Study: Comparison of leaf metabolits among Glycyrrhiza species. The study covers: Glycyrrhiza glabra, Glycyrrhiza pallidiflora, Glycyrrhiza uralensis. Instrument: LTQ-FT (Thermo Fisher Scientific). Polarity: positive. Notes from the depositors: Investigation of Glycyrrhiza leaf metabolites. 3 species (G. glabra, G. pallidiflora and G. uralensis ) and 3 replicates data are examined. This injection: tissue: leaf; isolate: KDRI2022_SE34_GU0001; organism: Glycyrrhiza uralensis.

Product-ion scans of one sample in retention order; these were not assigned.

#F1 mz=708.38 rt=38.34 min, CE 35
peak_list <- data.frame(mz = c(372.40, 385.28, 469.38, 480.12, 499.38, 500.14, 526.52, 536.17, 545.47, 546.42, 579.20, 587.46, 588.65, 644.28, 664.36, 681.43, 689.96, 691.30),
  intensity = c(52, 39, 55, 33, 95, 39, 43, 49, 31, 58, 51, 34, 40, 37, 89, 30, 100, 65))

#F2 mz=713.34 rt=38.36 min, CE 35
peak_list <- data.frame(mz = c(385.33, 443.22, 469.29, 485.26, 499.31, 513.31, 527.35, 528.30, 541.27, 555.30, 569.32, 583.29, 611.36, 612.29, 641.32, 653.41, 667.34, 695.34),
  intensity = c(43, 21, 100, 76, 30, 22, 24, 57, 42, 21, 65, 44, 77, 86, 24, 46, 42, 94))

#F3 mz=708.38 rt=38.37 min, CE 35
peak_list <- data.frame(mz = c(229.16, 285.38, 383.60, 409.48, 421.36, 439.28, 475.43, 493.10, 494.36, 526.09, 527.13, 637.21, 648.40, 655.24, 665.30, 673.25, 689.46, 690.32),
  intensity = c(22, 34, 18, 17, 26, 100, 41, 25, 35, 27, 37, 38, 22, 96, 27, 37, 20, 56))

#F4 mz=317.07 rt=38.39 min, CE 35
peak_list <- data.frame(mz = c(302.07, 303.20),
  intensity = c(100, 7))

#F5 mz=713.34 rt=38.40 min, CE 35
peak_list <- data.frame(mz = c(385.24, 469.22, 485.23, 499.30, 527.42, 528.24, 541.27, 569.34, 583.33, 597.20, 611.34, 612.31, 641.39, 653.44, 655.45, 667.33, 669.35, 695.32),
  intensity = c(34, 100, 76, 25, 25, 40, 27, 41, 32, 17, 67, 77, 30, 34, 31, 44, 19, 99))

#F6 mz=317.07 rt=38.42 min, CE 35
peak_list <- data.frame(mz = c(302.07, 303.06),
  intensity = c(100, 7))

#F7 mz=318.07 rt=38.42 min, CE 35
peak_list <- data.frame(mz = c(302.07, 303.10, 304.12),
  intensity = c(60, 100, 6))

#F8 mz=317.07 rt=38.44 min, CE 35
peak_list <- data.frame(mz = c(302.09, 303.20),
  intensity = c(100, 7))

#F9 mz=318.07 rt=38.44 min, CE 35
peak_list <- data.frame(mz = c(302.08, 303.08, 304.10),
  intensity = c(39, 100, 6))

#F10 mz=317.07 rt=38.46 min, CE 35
peak_list <- data.frame(mz = c(302.09, 303.09),
  intensity = c(100, 7))

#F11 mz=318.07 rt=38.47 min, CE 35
peak_list <- data.frame(mz = c(302.20, 303.11, 304.11),
  intensity = c(29, 100, 6))

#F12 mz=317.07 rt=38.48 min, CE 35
peak_list <- data.frame(mz = c(302.08, 303.11),
  intensity = c(100, 7))

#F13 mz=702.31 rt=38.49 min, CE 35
peak_list <- data.frame(mz = c(345.13, 357.15, 413.14, 517.21, 573.16, 613.32),
  intensity = c(5, 4, 32, 8, 100, 9))

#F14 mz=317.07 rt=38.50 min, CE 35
peak_list <- data.frame(mz = c(302.09, 303.09),
  intensity = c(100, 7))

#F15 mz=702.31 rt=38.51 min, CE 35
peak_list <- data.frame(mz = c(345.17, 357.14, 413.12, 517.37, 573.17, 613.24),
  intensity = c(5, 4, 34, 6, 100, 10))

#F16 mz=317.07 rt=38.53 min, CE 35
peak_list <- data.frame(mz = c(302.07, 303.03),
  intensity = c(100, 6))

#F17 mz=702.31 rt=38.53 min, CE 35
peak_list <- data.frame(mz = c(345.25, 413.13, 517.16, 573.16, 613.21),
  intensity = c(5, 31, 8, 100, 10))

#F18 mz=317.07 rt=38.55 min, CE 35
peak_list <- data.frame(mz = c(302.07, 303.10),
  intensity = c(100, 8))

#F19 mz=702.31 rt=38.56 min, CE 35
peak_list <- data.frame(mz = c(345.05, 413.19, 517.20, 573.16, 613.24),
  intensity = c(6, 35, 8, 100, 11))

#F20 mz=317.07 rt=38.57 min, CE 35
peak_list <- data.frame(mz = c(302.08, 303.12),
  intensity = c(100, 6))

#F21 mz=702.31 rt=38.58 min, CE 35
peak_list <- data.frame(mz = c(345.16, 413.23, 517.22, 573.16, 613.22),
  intensity = c(5, 34, 9, 100, 9))

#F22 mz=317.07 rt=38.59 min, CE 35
peak_list <- data.frame(mz = c(302.06, 303.08),
  intensity = c(100, 6))

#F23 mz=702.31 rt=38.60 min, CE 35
peak_list <- data.frame(mz = c(345.20, 357.26, 413.14, 517.22, 573.17, 613.31),
  intensity = c(5, 4, 33, 10, 100, 9))

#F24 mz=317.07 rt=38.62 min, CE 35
peak_list <- data.frame(mz = c(302.09, 303.12),
  intensity = c(100, 7))

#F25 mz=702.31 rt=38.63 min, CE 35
peak_list <- data.frame(mz = c(345.12, 357.11, 413.14, 517.16, 573.17, 613.22, 646.16),
  intensity = c(5, 4, 32, 11, 100, 10, 4))

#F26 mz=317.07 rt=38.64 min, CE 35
peak_list <- data.frame(mz = c(302.05, 303.09),
  intensity = c(100, 7))

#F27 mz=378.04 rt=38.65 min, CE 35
peak_list <- data.frame(mz = c(309.96),
  intensity = c(100))

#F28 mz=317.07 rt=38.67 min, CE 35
peak_list <- data.frame(mz = c(302.09, 303.10),
  intensity = c(100, 7))

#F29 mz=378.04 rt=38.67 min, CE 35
peak_list <- data.frame(mz = c(309.95),
  intensity = c(100))

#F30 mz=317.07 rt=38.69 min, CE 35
peak_list <- data.frame(mz = c(302.11, 303.08),
  intensity = c(100, 5))

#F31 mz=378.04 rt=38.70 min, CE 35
peak_list <- data.frame(mz = c(309.98),
  intensity = c(100))

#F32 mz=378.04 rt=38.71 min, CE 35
peak_list <- data.frame(mz = c(309.95),
  intensity = c(100))

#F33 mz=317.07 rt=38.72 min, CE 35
peak_list <- data.frame(mz = c(302.10, 303.09),
  intensity = c(100, 6))

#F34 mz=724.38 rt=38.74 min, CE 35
peak_list <- data.frame(mz = c(292.26, 455.22, 469.26, 509.27, 527.18, 595.36, 639.46, 705.31, 706.27),
  intensity = c(5, 6, 5, 19, 5, 100, 6, 8, 19))

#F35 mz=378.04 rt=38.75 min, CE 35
peak_list <- data.frame(mz = c(309.97),
  intensity = c(100))

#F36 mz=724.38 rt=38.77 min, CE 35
peak_list <- data.frame(mz = c(227.20, 229.25, 283.24, 301.22, 353.36, 371.35, 383.32, 437.30, 438.37, 455.40, 509.31, 527.29, 595.28, 653.30, 671.14, 689.06, 705.44, 706.37),
  intensity = c(7, 10, 42, 29, 8, 14, 18, 24, 7, 52, 100, 58, 33, 11, 28, 14, 10, 12))

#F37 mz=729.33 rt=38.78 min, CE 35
peak_list <- data.frame(mz = c(301.17, 373.21, 385.25, 401.32, 457.22, 473.25, 485.24, 499.22, 527.26, 557.30, 583.31, 596.29, 611.33, 627.39, 667.31, 669.28, 695.35, 711.38),
  intensity = c(17, 16, 25, 11, 13, 13, 17, 16, 54, 16, 11, 35, 100, 16, 23, 17, 31, 15))

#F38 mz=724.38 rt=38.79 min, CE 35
peak_list <- data.frame(mz = c(229.19, 283.26, 301.21, 371.33, 414.13, 437.42, 455.37, 469.46, 509.22, 524.26, 527.29, 595.27, 653.28, 667.62, 668.37, 705.66, 706.53, 710.39),
  intensity = c(22, 22, 33, 22, 30, 22, 79, 22, 100, 22, 45, 96, 41, 21, 26, 39, 54, 23))

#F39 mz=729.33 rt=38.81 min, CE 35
peak_list <- data.frame(mz = c(301.20, 373.25, 385.24, 457.26, 473.28, 485.26, 499.27, 527.32, 557.22, 583.37, 596.31, 599.31, 611.35, 627.27, 667.35, 669.30, 695.35, 711.33),
  intensity = c(15, 17, 25, 13, 17, 16, 16, 50, 14, 11, 31, 11, 100, 20, 19, 19, 30, 18))

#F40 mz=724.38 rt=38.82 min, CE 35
peak_list <- data.frame(mz = c(229.20, 267.30, 283.30, 301.09, 353.13, 371.37, 383.37, 437.27, 438.20, 455.27, 509.21, 527.22, 595.39, 668.28, 670.83, 671.53, 689.09, 705.40),
  intensity = c(17, 14, 23, 24, 9, 13, 19, 13, 8, 53, 100, 61, 9, 9, 20, 22, 11, 8))

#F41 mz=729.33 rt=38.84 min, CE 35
peak_list <- data.frame(mz = c(301.10, 373.22, 385.29, 457.26, 473.20, 485.26, 499.28, 527.21, 557.25, 583.43, 585.29, 596.19, 611.43, 627.37, 667.42, 669.41, 695.35, 711.33),
  intensity = c(15, 16, 24, 11, 14, 16, 16, 53, 14, 13, 12, 37, 100, 17, 20, 15, 29, 16))

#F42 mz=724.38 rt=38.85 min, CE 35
peak_list <- data.frame(mz = c(229.20, 283.31, 301.19, 353.25, 383.32, 419.24, 437.34, 438.29, 455.30, 475.54, 492.25, 509.32, 527.33, 595.20, 653.27, 671.21, 689.10, 706.33),
  intensity = c(15, 19, 29, 9, 18, 6, 8, 6, 58, 15, 7, 100, 68, 23, 9, 52, 14, 13))

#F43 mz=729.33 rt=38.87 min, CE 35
peak_list <- data.frame(mz = c(301.18, 373.20, 385.19, 457.26, 485.27, 499.31, 527.23, 557.33, 585.32, 596.30, 599.34, 611.39, 627.34, 657.29, 667.34, 669.26, 695.32, 711.29),
  intensity = c(15, 17, 24, 15, 19, 18, 57, 18, 15, 33, 13, 100, 18, 17, 21, 18, 32, 18))

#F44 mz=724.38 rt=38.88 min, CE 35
peak_list <- data.frame(mz = c(413.21, 455.10, 514.44, 525.35, 527.28, 552.38, 561.42, 563.43, 595.41, 626.34, 634.55, 636.43, 639.36, 665.37, 668.23, 679.90, 692.18, 706.41),
  intensity = c(10, 10, 27, 12, 10, 22, 10, 11, 54, 10, 9, 22, 14, 12, 11, 18, 12, 100))

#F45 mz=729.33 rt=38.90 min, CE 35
peak_list <- data.frame(mz = c(301.15, 373.14, 385.19, 473.19, 485.25, 499.27, 527.20, 557.27, 585.37, 596.27, 611.30, 627.35, 657.38, 667.40, 669.42, 683.37, 695.40, 711.40),
  intensity = c(21, 23, 33, 18, 28, 17, 55, 20, 18, 32, 100, 27, 37, 20, 22, 18, 32, 23))

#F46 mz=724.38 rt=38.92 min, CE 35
peak_list <- data.frame(mz = c(301.21, 353.28, 383.16, 455.36, 491.38, 509.30, 513.45, 527.27, 595.35, 637.31, 639.45, 653.04, 671.27, 680.32, 688.57, 689.20, 705.60, 706.37),
  intensity = c(9, 8, 8, 14, 7, 100, 6, 23, 39, 8, 6, 10, 15, 13, 6, 6, 6, 34))

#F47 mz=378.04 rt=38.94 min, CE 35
peak_list <- data.frame(mz = c(309.95),
  intensity = c(100))

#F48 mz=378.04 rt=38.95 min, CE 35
peak_list <- data.frame(mz = c(309.97),
  intensity = c(100))

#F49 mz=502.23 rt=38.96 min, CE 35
peak_list <- data.frame(mz = c(357.19, 446.18),
  intensity = c(5, 100))

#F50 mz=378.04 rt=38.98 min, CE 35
peak_list <- data.frame(mz = c(309.99),
  intensity = c(100))

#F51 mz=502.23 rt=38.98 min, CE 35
peak_list <- data.frame(mz = c(357.18, 446.14),
  intensity = c(5, 100))

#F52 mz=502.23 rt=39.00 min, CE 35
peak_list <- data.frame(mz = c(357.23, 446.16),
  intensity = c(5, 100))

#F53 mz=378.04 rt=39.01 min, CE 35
peak_list <- data.frame(mz = c(309.98),
  intensity = c(100))

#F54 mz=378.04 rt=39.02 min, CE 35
peak_list <- data.frame(mz = c(309.98),
  intensity = c(100))

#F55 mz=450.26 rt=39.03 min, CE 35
peak_list <- data.frame(mz = c(326.19, 377.24, 381.17, 382.24, 394.22, 433.25),
  intensity = c(6, 5, 97, 100, 43, 7))

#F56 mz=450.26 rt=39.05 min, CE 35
peak_list <- data.frame(mz = c(326.20, 377.22, 381.18, 382.22, 394.22, 433.24),
  intensity = c(6, 5, 100, 94, 46, 6))

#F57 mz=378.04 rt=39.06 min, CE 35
peak_list <- data.frame(mz = c(309.98),
  intensity = c(100))

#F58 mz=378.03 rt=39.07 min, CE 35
peak_list <- data.frame(mz = c(309.98),
  intensity = c(100))

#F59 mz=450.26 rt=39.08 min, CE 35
peak_list <- data.frame(mz = c(324.16, 326.25, 377.28, 381.19, 382.23, 394.22, 433.26),
  intensity = c(4, 4, 4, 100, 88, 45, 6))

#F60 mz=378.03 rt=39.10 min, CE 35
peak_list <- data.frame(mz = c(309.96),
  intensity = c(100))

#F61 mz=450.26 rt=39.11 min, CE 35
peak_list <- data.frame(mz = c(326.20, 377.27, 381.19, 382.24, 394.23, 433.26),
  intensity = c(5, 5, 100, 84, 45, 6))

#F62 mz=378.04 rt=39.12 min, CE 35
peak_list <- data.frame(mz = c(309.96),
  intensity = c(100))

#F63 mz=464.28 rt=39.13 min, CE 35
peak_list <- data.frame(mz = c(378.25, 379.24, 391.15, 395.20, 396.24, 408.27, 447.22),
  intensity = c(4, 5, 7, 100, 85, 65, 4))

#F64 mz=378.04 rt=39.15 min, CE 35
peak_list <- data.frame(mz = c(309.94),
  intensity = c(100))

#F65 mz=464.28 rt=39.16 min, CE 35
peak_list <- data.frame(mz = c(378.21, 379.29, 391.26, 395.23, 396.34, 408.35, 447.34),
  intensity = c(4, 5, 5, 100, 86, 65, 4))

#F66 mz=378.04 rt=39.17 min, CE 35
peak_list <- data.frame(mz = c(309.96),
  intensity = c(100))

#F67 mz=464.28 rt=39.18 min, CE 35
peak_list <- data.frame(mz = c(379.20, 391.26, 395.20, 396.25, 408.26),
  intensity = c(5, 6, 100, 82, 63))

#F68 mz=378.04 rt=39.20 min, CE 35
peak_list <- data.frame(mz = c(309.97),
  intensity = c(100))

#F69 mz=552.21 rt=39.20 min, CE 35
peak_list <- data.frame(mz = c(311.02, 329.10, 353.08, 395.13, 481.07, 483.36, 498.98, 516.86, 534.24, 534.93),
  intensity = c(24, 27, 40, 24, 22, 4, 100, 34, 11, 72))

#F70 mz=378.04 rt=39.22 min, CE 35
peak_list <- data.frame(mz = c(309.98),
  intensity = c(100))

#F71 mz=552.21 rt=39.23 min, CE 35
peak_list <- data.frame(mz = c(311.06, 329.15, 353.19, 395.20, 481.04, 484.18, 499.02, 516.92, 534.91),
  intensity = c(27, 18, 34, 24, 17, 4, 100, 33, 67))

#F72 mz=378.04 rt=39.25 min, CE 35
peak_list <- data.frame(mz = c(309.96),
  intensity = c(100))

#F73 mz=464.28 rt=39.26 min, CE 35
peak_list <- data.frame(mz = c(378.25, 379.32, 391.26, 395.21, 396.25, 408.26, 447.28),
  intensity = c(4, 4, 7, 100, 86, 71, 4))

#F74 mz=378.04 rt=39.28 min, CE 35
peak_list <- data.frame(mz = c(309.95),
  intensity = c(100))
